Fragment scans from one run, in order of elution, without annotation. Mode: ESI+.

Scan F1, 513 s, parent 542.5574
542.560 | 100 / 298.349 | 18 / 210.995 | 13 / 445.308 | 11
300.305 | 11 / 501.261 | 11 / 485.402 | 10 / 247.105 | 10
372.826 | 10 / 371.824 | 9 / 512.657 | 9 / 540.524 | 8
370.952 | 7 / 266.833 | 7 / 458.703 | 6 / 498.474 | 6
540.419 | 5

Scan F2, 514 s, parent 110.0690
110.070 | 100 / 99.511 | 71 / 108.516 | 56 / 90.502 | 34
102.550 | 31 / 108.568 | 5

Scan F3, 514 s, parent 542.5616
542.568 | 100 / 499.999 | 15 / 290.292 | 12 / 441.733 | 9
250.104 | 8 / 500.921 | 8 / 184.898 | 7 / 113.128 | 7
335.116 | 7 / 291.286 | 7 / 382.991 | 7 / 540.521 | 6
298.311 | 6 / 82.940 | 5 / 539.578 | 5 / 540.406 | 4
423.107 | 4 / 540.261 | 3

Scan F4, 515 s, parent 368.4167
368.421 | 100 / 228.124 | 21 / 172.012 | 19 / 296.809 | 16
113.132 | 15 / 366.384 | 13 / 319.061 | 8 / 239.889 | 7
308.140 | 6 / 206.887 | 5 / 349.356 | 3

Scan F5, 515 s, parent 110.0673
99.511 | 100

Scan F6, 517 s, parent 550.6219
550.628 | 100 / 247.257 | 12 / 254.142 | 12 / 389.042 | 9
298.344 | 9 / 95.008 | 8 / 212.026 | 7 / 218.060 | 7
282.276 | 7 / 301.151 | 7 / 201.049 | 7 / 547.485 | 6
484.665 | 6 / 296.253 | 6 / 313.285 | 6 / 391.019 | 5
303.870 | 4 / 98.995 | 3

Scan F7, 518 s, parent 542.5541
542.561 | 100 / 290.283 | 16 / 478.990 | 10 / 386.760 | 9
80.947 | 8 / 359.955 | 8 / 228.110 | 7 / 413.924 | 7
286.897 | 6 / 302.297 | 5 / 291.099 | 5 / 382.088 | 5
349.260 | 4 / 298.346 | 4 / 449.806 | 4 / 445.916 | 3
390.967 | 3

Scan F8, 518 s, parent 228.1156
141.935 | 100 / 211.126 | 95 / 158.960 | 49 / 112.046 | 37
211.171 | 19

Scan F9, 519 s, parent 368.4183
368.423 | 100 / 229.890 | 13 / 140.901 | 12 / 341.051 | 11
228.118 | 10 / 80.947 | 8 / 317.209 | 5 / 287.056 | 4
344.369 | 2

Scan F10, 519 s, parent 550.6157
264.267 | 100 / 282.275 | 81 / 141.125 | 68 / 518.995 | 67
355.993 | 60 / 318.961 | 55 / 279.280 | 50 / 106.966 | 48
380.275 | 47 / 299.351 | 46 / 80.947 | 45 / 278.281 | 44
547.500 | 41 / 536.431 | 40 / 267.244 | 39 / 506.972 | 39
466.660 | 37 / 435.185 | 35

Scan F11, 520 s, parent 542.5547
542.559 | 100 / 290.283 | 14 / 313.110 | 10 / 539.388 | 8
298.338 | 7 / 272.257 | 7 / 540.588 | 7 / 210.996 | 6
540.411 | 6 / 369.824 | 5 / 374.936 | 5 / 228.122 | 5
540.532 | 4 / 539.587 | 4

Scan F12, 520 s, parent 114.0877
114.088 | 100 / 113.069 | 21 / 113.138 | 3

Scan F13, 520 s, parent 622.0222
540.002 | 100 / 331.932 | 68 / 619.431 | 68 / 174.023 | 65
212.912 | 63 / 558.015 | 61 / 282.100 | 57 / 309.000 | 56
467.824 | 52 / 289.933 | 49 / 283.995 | 48 / 228.131 | 48
142.896 | 47 / 476.977 | 47 / 558.406 | 45 / 475.985 | 44
242.902 | 44 / 440.714 | 42

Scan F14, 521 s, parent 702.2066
223.061 | 100 / 355.067 | 93 / 371.100 | 75 / 445.119 | 38
266.997 | 37 / 372.099 | 36 / 297.080 | 35 / 281.049 | 28
341.017 | 27 / 299.061 | 27 / 285.009 | 26 / 446.117 | 25
359.028 | 25 / 702.204 | 20 / 429.083 | 19 / 356.073 | 18
373.111 | 17 / 373.096 | 17

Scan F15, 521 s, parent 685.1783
355.068 | 100 / 371.112 | 61 / 341.017 | 47 / 446.119 | 43
359.023 | 39 / 372.099 | 39 / 285.002 | 39 / 225.035 | 35
429.093 | 34 / 356.071 | 30 / 357.064 | 30 / 281.049 | 30
223.054 | 29 / 431.079 | 29 / 445.129 | 29 / 430.084 | 27
133.085 | 27 / 321.235 | 26

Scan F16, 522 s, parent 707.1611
707.168 | 100 / 373.096 | 10 / 355.063 | 8 / 371.098 | 8
213.136 | 7 / 209.012 | 6 / 266.996 | 6 / 341.017 | 5
213.978 | 5 / 416.080 | 5 / 239.087 | 5 / 168.050 | 5
446.110 | 5 / 267.993 | 5 / 291.188 | 5 / 542.932 | 4
291.223 | 4 / 358.067 | 4

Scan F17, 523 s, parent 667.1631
429.082 | 100 / 431.093 | 47 / 356.069 | 44 / 283.274 | 38
355.069 | 32 / 664.040 | 29 / 430.092 | 28 / 311.284 | 27
348.302 | 27 / 359.027 | 27 / 267.991 | 26 / 360.031 | 25
190.903 | 23 / 281.043 | 23 / 341.008 | 21 / 650.636 | 20
226.094 | 20 / 241.088 | 19

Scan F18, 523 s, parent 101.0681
101.070 | 100 / 101.002 | 10 / 100.089 | 3

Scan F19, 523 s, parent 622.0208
622.030 | 100 / 152.998 | 22 / 159.046 | 19 / 269.936 | 18
229.122 | 18 / 229.912 | 17 / 227.092 | 17 / 248.978 | 17
443.744 | 17 / 197.219 | 16 / 541.984 | 16 / 228.115 | 16
284.811 | 15 / 606.395 | 14 / 523.395 | 13 / 492.995 | 13
285.812 | 13 / 162.958 | 13

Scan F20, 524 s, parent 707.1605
447.121 | 100 / 495.981 | 90 / 372.104 | 83 / 459.901 | 82
299.078 | 79 / 229.128 | 79 / 369.349 | 73 / 157.113 | 72
132.987 | 71 / 231.062 | 71 / 268.986 | 71 / 359.020 | 71
425.319 | 68 / 184.065 | 67 / 422.977 | 67 / 383.968 | 64
357.079 | 63 / 371.175 | 60

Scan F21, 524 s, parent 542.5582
542.563 | 100 / 298.343 | 13 / 540.526 | 10 / 516.330 | 9
507.527 | 8 / 515.088 | 8 / 299.351 | 8 / 373.789 | 7
500.793 | 7 / 441.081 | 5 / 286.079 | 4 / 443.294 | 3

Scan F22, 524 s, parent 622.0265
622.028 | 100 / 539.997 | 25 / 371.854 | 18 / 540.997 | 18
207.954 | 17 / 228.120 | 17 / 477.010 | 17 / 289.103 | 16
490.408 | 16 / 292.916 | 15 / 455.980 | 15 / 457.134 | 14
287.950 | 13 / 230.127 | 12 / 227.914 | 12 / 537.644 | 11
578.046 | 11 / 619.518 | 10

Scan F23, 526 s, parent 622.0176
284.814 | 100 / 291.063 | 90 / 331.953 | 87 / 619.452 | 81
269.937 | 76 / 355.225 | 72 / 502.103 | 69 / 455.989 | 66
268.261 | 64 / 541.008 | 64 / 228.117 | 63 / 596.805 | 63
582.976 | 60 / 349.959 | 56 / 619.401 | 55 / 477.998 | 50
286.074 | 50 / 619.098 | 50

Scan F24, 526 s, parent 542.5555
298.349 | 100 / 142.895 | 88 / 286.902 | 86 / 282.953 | 77
205.083 | 77 / 296.331 | 72 / 301.077 | 68 / 291.298 | 59
257.095 | 56 / 299.346 | 56 / 366.844 | 55 / 521.392 | 52
539.587 | 50 / 429.116 | 43 / 289.270 | 36 / 443.180 | 36
189.245 | 23 / 282.290 | 19

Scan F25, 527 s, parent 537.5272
537.534 | 100 / 282.275 | 97 / 283.283 | 31 / 281.295 | 27
299.300 | 23 / 318.790 | 12 / 489.809 | 11 / 453.777 | 8
494.807 | 7 / 274.795 | 7 / 363.790 | 6 / 398.940 | 6
471.809 | 6 / 271.284 | 6 / 227.105 | 5 / 223.069 | 5
201.866 | 4 / 472.811 | 4

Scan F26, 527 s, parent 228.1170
228.118 | 100 / 204.969 | 17 / 211.104 | 17 / 211.132 | 14
145.953 | 14 / 158.091 | 14 / 212.812 | 12 / 181.056 | 10

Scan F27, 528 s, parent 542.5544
298.344 | 100 / 539.533 | 78 / 246.100 | 41 / 291.291 | 38
123.114 | 35 / 503.494 | 35 / 163.907 | 35 / 283.281 | 35
290.282 | 34 / 282.275 | 34 / 283.247 | 30 / 291.043 | 30
228.120 | 28 / 287.319 | 26 / 198.874 | 25 / 245.092 | 25
539.609 | 24 / 540.424 | 24

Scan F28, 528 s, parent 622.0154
228.122 | 100 / 258.885 | 74 / 261.052 | 65 / 321.121 | 62
290.932 | 61 / 432.028 | 55 / 544.327 | 48 / 310.317 | 47
458.984 | 45 / 198.859 | 44 / 227.927 | 41 / 452.723 | 41
426.108 | 39 / 316.939 | 38 / 437.873 | 37 / 476.990 | 37
324.861 | 36 / 540.001 | 36

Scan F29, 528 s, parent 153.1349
153.138 | 100 / 115.959 | 26

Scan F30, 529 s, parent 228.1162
228.118 | 100 / 156.984 | 20 / 108.079 | 16 / 93.066 | 13
211.132 | 11 / 226.203 | 5

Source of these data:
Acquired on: maXis
Study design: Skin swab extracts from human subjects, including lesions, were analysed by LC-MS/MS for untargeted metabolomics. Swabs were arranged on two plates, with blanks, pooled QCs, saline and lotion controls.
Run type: blank
Project: skin swabs
